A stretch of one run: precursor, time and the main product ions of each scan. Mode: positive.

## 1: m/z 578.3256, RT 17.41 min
<peaks>
184.138 8
240.195 7
322.028 20
475.220 7
504.364 9
508.030 6
518.333 100
519.315 39
520.378 13
526.516 5
532.397 5
535.242 40
536.271 6
560.303 51
561.352 8
</peaks>

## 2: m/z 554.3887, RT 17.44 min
<peaks>
184.091 9
413.336 14
495.150 5
496.342 100
497.382 4
509.402 27
536.284 31
537.337 41
</peaks>

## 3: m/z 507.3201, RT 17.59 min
<peaks>
104.107 100
184.072 5
195.057 10
223.069 4
240.098 21
313.272 22
342.183 10
351.189 9
462.280 14
478.326 44
479.329 6
480.290 13
498.315 4
507.323 6
</peaks>

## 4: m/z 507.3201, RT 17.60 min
<peaks>
104.078 9
184.039 18
240.032 4
342.163 26
351.346 11
364.306 4
447.205 4
448.231 15
462.251 7
468.917 13
477.718 9
478.394 32
489.395 16
490.311 35
498.504 100
499.462 9
</peaks>

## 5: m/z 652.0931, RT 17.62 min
<peaks>
171.042 13
184.092 6
496.316 19
497.342 34
592.240 4
634.177 17
635.060 100
</peaks>

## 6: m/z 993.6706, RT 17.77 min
<peaks>
478.411 10
479.381 7
480.484 7
496.317 59
497.375 100
498.462 95
511.387 6
518.375 4
680.520 9
890.367 6
934.670 9
</peaks>

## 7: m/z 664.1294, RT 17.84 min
<peaks>
183.997 15
462.272 7
516.130 6
518.377 50
552.223 18
561.228 12
568.314 8
577.440 8
603.833 19
604.474 29
605.189 7
607.503 22
608.406 100
609.213 9
620.264 14
620.928 10
621.975 9
629.562 8
638.174 7
642.422 8
646.385 51
647.385 26
</peaks>

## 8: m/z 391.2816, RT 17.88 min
<peaks>
113.081 44
148.966 100
166.964 17
260.065 4
261.058 28
279.134 89
346.202 4
373.274 10
</peaks>

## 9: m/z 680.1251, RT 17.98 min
<peaks>
104.107 5
146.981 12
184.072 100
185.075 15
313.272 8
459.248 8
</peaks>

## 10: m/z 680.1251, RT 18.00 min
<peaks>
165.057 10
184.015 95
185.076 25
348.355 12
455.539 12
495.447 12
515.585 13
518.390 100
541.284 14
589.535 10
595.269 13
605.638 10
608.426 11
620.494 17
621.411 25
622.399 21
635.409 12
648.294 18
658.406 19
661.582 14
662.473 78
663.513 24
</peaks>

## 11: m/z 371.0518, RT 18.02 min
<peaks>
129.071 4
147.018 5
195.036 6
241.165 4
259.105 16
311.153 100
329.000 31
330.052 8
353.146 11
355.020 82
</peaks>

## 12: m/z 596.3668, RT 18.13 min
<peaks>
183.995 88
537.173 4
578.311 100
579.315 11
</peaks>

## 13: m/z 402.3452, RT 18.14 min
<peaks>
95.085 1
144.101 2
145.104 2
239.235 2
240.239 3
241.242 2
258.248 1
341.267 2
342.270 12
343.273 15
402.346 100
</peaks>

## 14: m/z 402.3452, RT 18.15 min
<peaks>
85.026 11
239.173 6
240.175 11
241.171 4
341.243 16
342.233 100
343.222 69
</peaks>

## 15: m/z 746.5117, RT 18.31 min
<peaks>
184.080 15
441.236 4
518.369 7
547.371 100
561.810 4
605.494 16
687.478 21
728.533 23
729.607 34
</peaks>

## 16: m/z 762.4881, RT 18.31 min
<peaks>
104.107 100
184.072 30
419.185 15
431.184 4
449.195 12
475.210 9
478.258 23
534.283 12
</peaks>

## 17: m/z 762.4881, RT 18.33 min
<peaks>
184.056 36
185.014 6
281.077 4
475.318 15
478.267 36
496.350 5
507.235 7
515.350 100
534.364 84
535.370 11
577.484 50
606.886 4
621.635 7
659.386 7
702.601 7
703.444 48
704.387 7
744.622 13
745.576 9
</peaks>

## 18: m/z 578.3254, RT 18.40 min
<peaks>
240.150 6
322.033 35
488.302 11
517.263 7
518.328 45
519.276 44
520.297 4
532.437 4
559.667 6
560.280 100
561.046 7
570.064 6
</peaks>

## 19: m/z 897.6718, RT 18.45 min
<peaks>
104.107 4
184.072 6
239.235 4
341.267 14
342.270 16
343.273 7
400.340 70
401.343 100
402.346 54
</peaks>

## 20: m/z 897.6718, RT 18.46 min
<peaks>
400.335 68
401.318 100
402.304 60
496.328 4
497.335 9
498.333 7
</peaks>

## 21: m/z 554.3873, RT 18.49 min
<peaks>
94.985 5
104.106 52
184.072 100
411.046 5
413.305 5
445.682 6
448.310 5
496.336 16
</peaks>

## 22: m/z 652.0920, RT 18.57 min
<peaks>
171.011 13
496.352 9
497.380 16
633.495 5
634.977 100
</peaks>

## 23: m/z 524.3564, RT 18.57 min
<peaks>
104.107 15
184.072 100
185.076 24
186.076 17
</peaks>

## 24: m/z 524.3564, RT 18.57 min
<peaks>
184.019 66
185.012 21
186.029 15
506.336 100
</peaks>

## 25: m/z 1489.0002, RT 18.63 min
<peaks>
496.531 8
497.431 13
599.470 10
601.482 31
991.643 8
992.693 100
993.657 95
</peaks>

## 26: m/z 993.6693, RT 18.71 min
<peaks>
104.106 78
105.110 15
184.072 100
185.076 20
186.076 7
478.326 9
479.329 11
480.332 8
496.337 40
497.340 59
498.342 40
</peaks>

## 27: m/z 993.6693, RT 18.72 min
<peaks>
478.305 10
479.288 15
480.328 11
496.336 58
497.312 100
498.291 64
511.335 6
512.332 5
599.398 16
600.400 29
601.407 31
</peaks>

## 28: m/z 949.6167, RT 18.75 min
<peaks>
326.122 12
353.272 13
361.426 11
478.391 22
496.397 100
550.502 9
603.668 13
604.799 15
610.430 18
664.350 11
693.496 32
721.559 43
747.470 18
773.653 33
798.882 19
846.452 45
886.850 17
891.547 51
915.308 8
931.554 26
932.309 12
932.995 11
</peaks>

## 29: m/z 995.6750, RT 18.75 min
<peaks>
104.106 85
105.110 24
106.110 5
184.072 100
185.076 33
186.076 27
187.080 5
479.329 9
480.332 11
481.335 9
496.336 19
497.340 44
498.342 59
499.345 43
500.347 14
</peaks>

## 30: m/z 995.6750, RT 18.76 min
<peaks>
478.429 4
479.370 10
480.343 16
481.384 15
482.469 5
496.373 33
497.314 78
498.361 100
499.343 76
500.366 40
512.539 5
514.364 5
599.625 4
600.480 10
601.462 31
602.482 39
603.574 18
</peaks>

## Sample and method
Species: Mus musculus
Study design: Lipidomics of mouse lungs during normal postnatal development, comparing post-natal day 7, day 14 and adult animals. Lipid fractions from a modified Folch extraction were analysed by LC-MS/MS.
Strain: C57BL/6J
Method: LC-MS/MS lipidomics, HSS T3 column, Velos Orbitrap, positive mode
Material: lung
Dataset: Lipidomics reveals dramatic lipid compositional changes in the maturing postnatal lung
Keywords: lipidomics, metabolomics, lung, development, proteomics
